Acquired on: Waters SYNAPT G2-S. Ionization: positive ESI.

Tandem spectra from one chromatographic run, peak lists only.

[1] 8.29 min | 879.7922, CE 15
86.0965 712
110.0715 842
120.0804 827
136.0746 735
679.5815 999
793.7797 792
812.5121 891
842.5917 779
852.1243 827
871.6942 976

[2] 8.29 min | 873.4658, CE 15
84.0814 606
86.0965 688
120.0799 987
129.1023 799
809.6343 722
823.4868 720
823.9556 999
839.3930 694
851.3484 629
864.8816 651

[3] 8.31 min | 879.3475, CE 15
51.0516 637
60.9416 638
83.9046 822
92.0723 999
155.1688 675
257.1987 726
754.0180 978
777.7377 856
865.4145 850
876.2057 624

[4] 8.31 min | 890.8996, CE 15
84.0810 794
86.0969 591
120.0804 933
129.1025 999
136.0760 698
194.8740 921
740.6414 756
761.5576 643
761.7687 578
869.4201 618

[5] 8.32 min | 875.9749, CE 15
86.0966 749
120.0806 863
129.1030 771
751.5575 655
774.8895 999
815.1828 833
846.9534 652
859.3764 977
871.8458 718
873.4375 918

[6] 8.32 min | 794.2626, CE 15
84.0807 714
86.0966 771
120.0802 738
129.1025 999
136.0754 748
619.8892 607
743.4070 778
752.4173 667
769.3541 572
777.7895 601

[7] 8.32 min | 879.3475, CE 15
86.0961 999
120.0802 577
129.1012 590
136.0756 639
762.3406 570
793.4996 584
816.6082 470
829.7463 528
847.0803 457
851.2125 683

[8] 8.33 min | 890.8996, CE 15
84.0812 629
86.0966 761
120.0805 767
708.2828 653
812.9072 668
844.1427 638
862.6020 999
876.8710 853
878.1155 720
879.9932 675

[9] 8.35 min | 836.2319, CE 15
70.0655 949
84.0805 733
110.0709 699
120.0813 768
129.1022 619
136.0743 799
736.6616 622
763.6334 484
791.1484 634
823.6232 999

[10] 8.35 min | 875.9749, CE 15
86.0960 560
120.0804 797
129.1026 655
580.7582 773
771.8782 999
801.0008 594
815.5908 568
833.3583 850
843.4395 716
871.4609 566

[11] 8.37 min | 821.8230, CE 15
120.0805 999
122.9753 669
129.1028 934
743.3727 767
751.8284 847
772.4847 592
790.7408 623
805.2686 922
808.9568 639
811.7508 766

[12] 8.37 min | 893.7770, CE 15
120.0815 661
129.1030 999
171.8103 809
786.3342 594
805.7186 802
811.1382 751
863.0056 729
889.8408 731
890.8210 663
891.9644 610

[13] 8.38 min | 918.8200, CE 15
86.0961 803
781.2737 649
853.7639 869
861.5560 999
869.5600 701
882.3074 785
893.5629 719
898.1756 616
907.0793 655
908.0579 718

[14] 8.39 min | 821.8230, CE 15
86.0963 520
120.0805 965
129.1015 999
725.3437 896
769.1642 525
771.8773 504
780.5600 567
793.4002 959
811.2335 673
818.8833 569

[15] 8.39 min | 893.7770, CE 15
86.0968 613
120.0806 553
129.1015 706
287.1334 526
839.7232 999
841.5882 548
865.1796 519
865.3951 627
868.2909 925
881.9843 760

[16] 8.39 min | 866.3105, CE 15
70.0644 618
120.0805 910
769.9290 999
770.5240 621
784.3203 892
793.2012 740
827.4238 650
847.0917 660
855.0364 600
862.3183 781

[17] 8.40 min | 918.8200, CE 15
86.0967 785
120.0800 892
764.8283 801
805.5128 598
805.9755 576
842.0580 999
879.1344 631
882.0557 636
904.4755 618
914.6024 896

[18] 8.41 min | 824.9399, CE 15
52.0149 925
58.9856 830
67.0151 888
103.9528 825
703.5732 834
753.6021 857
776.5139 942
781.5903 999
814.1089 921
823.0936 937

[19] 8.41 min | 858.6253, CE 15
120.0803 533
136.0751 731
743.9423 561
748.1500 517
780.8817 566
784.7078 688
802.2153 682
819.1345 999
831.5899 519
834.0505 585

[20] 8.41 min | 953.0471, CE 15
120.0804 683
727.2599 726
796.6185 842
875.2084 643
895.6592 634
909.3427 835
922.7410 654
941.7553 897
944.6993 999
951.1409 862

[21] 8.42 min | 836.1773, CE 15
84.0812 560
86.0963 819
120.0808 999
129.1019 785
136.0765 728
714.6397 595
785.2999 672
802.1055 624
812.3952 545
815.0657 600

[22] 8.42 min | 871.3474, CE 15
120.0809 999
647.8737 911
767.4862 594
801.4212 812
842.6524 607
851.8315 612
856.1613 730
865.2411 688
867.0068 708
868.6321 691

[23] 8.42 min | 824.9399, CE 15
84.0803 603
120.0809 618
129.1026 999
220.8585 467
739.5673 464
748.7363 633
758.8616 515
777.8693 470
788.4954 548
821.5449 468

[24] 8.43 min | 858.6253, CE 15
70.0652 634
84.0809 706
120.0808 999
136.0754 824
751.8159 690
779.1721 612
800.7781 928
815.9875 603
856.4561 821
857.0378 700

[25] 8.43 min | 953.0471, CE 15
86.0969 794
120.0811 660
129.1021 462
162.1360 677
869.0226 524
907.5203 663
921.3229 536
934.3087 478
939.7871 999
940.2412 435

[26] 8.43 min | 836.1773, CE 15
84.0808 879
86.0962 867
120.0815 802
129.1015 667
136.0758 635
361.9001 719
789.3668 649
791.4694 999
815.5106 701
833.4514 813

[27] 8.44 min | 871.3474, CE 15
86.0962 794
110.0717 766
120.0803 896
712.3755 786
809.5063 849
832.0652 689
836.0412 807
853.8071 999
856.1859 749
863.5686 861

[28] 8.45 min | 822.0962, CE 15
54.9826 586
58.0640 825
76.0343 999
84.0803 496
95.0126 607
656.6917 560
778.8195 595
784.7233 759
795.2197 618
807.3102 630

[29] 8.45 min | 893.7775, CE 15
84.0806 748
120.0807 815
129.1022 999
136.0752 606
250.1006 806
828.9434 694
859.6887 739
862.8511 625
875.4932 734
891.7171 747

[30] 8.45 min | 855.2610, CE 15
86.0967 886
129.1019 873
136.0755 807
696.4346 770
726.9137 646
770.4013 766
797.4615 929
842.9999 616
845.6641 798
853.0374 999
